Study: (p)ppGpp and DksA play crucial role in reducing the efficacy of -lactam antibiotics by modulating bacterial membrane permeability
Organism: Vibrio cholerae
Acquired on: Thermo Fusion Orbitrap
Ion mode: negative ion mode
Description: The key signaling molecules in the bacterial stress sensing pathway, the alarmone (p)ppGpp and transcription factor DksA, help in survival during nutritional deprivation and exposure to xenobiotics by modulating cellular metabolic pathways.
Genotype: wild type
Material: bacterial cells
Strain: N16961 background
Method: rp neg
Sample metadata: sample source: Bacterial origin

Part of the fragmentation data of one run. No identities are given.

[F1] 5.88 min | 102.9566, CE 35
# m/z|intensità
52.196|0.81
54.378|0.80
59.940|0.65
69.876|0.95
70.577|0.90
86.041|0.83
95.557|1.00

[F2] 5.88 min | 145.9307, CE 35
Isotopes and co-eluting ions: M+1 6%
# m/z|intensità
54.074|0.27
57.894|0.29
60.085|0.27
61.988|1.00

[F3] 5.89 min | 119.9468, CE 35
# m/z|intensità
61.988|1.00
63.893|0.07
79.005|0.07
114.012|0.08

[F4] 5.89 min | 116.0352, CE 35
# m/z|intensità
51.177|0.28
51.779|0.29
52.238|0.30
58.597|0.30
63.430|0.36
64.479|0.33
81.505|0.34
84.197|0.30
99.925|1.00
100.177|0.33
100.213|0.30
106.563|0.36
108.660|0.30

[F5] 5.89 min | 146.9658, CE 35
# m/z|intensità
61.988|1.00

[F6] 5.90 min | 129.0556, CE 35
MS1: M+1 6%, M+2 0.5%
# m/z|intensità
52.069|0.77
56.022|0.81
98.961|0.82
129.055|1.00

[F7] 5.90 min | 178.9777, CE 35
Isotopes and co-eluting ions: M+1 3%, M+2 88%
# m/z|intensità
90.998|1.00
113.094|0.13
134.988|0.81
139.912|0.13

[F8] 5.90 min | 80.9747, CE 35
# m/z|intensità
51.586|0.96
61.695|1.00

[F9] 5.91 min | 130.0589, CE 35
# m/z|intensità
61.988|1.00

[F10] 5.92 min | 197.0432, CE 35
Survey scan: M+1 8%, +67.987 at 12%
# m/z|intensità
61.988|1.00
73.877|0.14
87.948|0.18
89.983|0.18
129.056|0.21
168.967|0.18

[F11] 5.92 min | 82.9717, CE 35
# m/z|intensità
59.043|0.80
62.835|0.84
68.088|1.00
69.294|0.96
79.594|0.86

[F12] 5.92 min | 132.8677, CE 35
# m/z|intensità
50.318|0.20
56.697|0.22
61.650|0.20
63.037|0.22
65.652|0.20
70.648|0.21
91.298|0.19
96.237|0.23
101.550|0.21
105.079|0.24
105.583|0.20
121.553|0.20
132.868|1.00
